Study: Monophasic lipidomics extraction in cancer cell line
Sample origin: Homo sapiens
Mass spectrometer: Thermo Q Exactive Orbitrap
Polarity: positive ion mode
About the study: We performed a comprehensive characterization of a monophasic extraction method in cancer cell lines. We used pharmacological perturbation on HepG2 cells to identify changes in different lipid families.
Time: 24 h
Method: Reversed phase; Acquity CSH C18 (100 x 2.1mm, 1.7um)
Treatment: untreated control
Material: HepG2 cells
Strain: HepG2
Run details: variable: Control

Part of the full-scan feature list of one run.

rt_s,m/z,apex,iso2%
768,806.7260,2.5e5,-
768,655.5669,5.8e5,11
771,809.5441,5.6e5,12
771,787.5625,3.1e5,12
771,929.5029,2.3e5,19
773,795.6482,1.0e6,16
774,871.7370,2.6e5,22
774,811.6226,2.1e5,26
775,840.7660,2.8e5,15
775,866.7814,1.7e6,22
775,936.8596,9.1e5,27
775,950.8744,2.9e5,28
775,521.4574,2.1e5,-
776,892.7966,1.4e6,-
776,921.8301,3.2e5,-
776,962.8744,6.5e5,-
777,860.7713,2.1e6,-
777,976.8905,2.5e5,-
777,916.7401,2.2e5,-
777,575.5042,2.5e6,9
777,547.4730,2.4e6,7
777,880.7964,2.6e5,19
777,906.8123,2.6e5,-
778,864.7655,5.7e5,-
778,399.3261,2.4e5,-
778,1128.3174,2.2e5,96
779,934.8438,4.6e5,-
779,891.7839,3.9e5,-
779,942.7550,3.1e5,-
780,886.7869,1.4e6,-
780,680.6923,7.9e5,12
780,890.7810,5.9e5,-
780,988.8897,2.7e5,-
781,918.8113,4.2e5,-
781,837.8388,4.1e5,19
781,750.7343,4.1e5,14
781,732.7238,3.8e5,13
781,916.7965,2.9e5,-
781,828.7088,2.4e5,-
781,840.7084,3.5e6,-
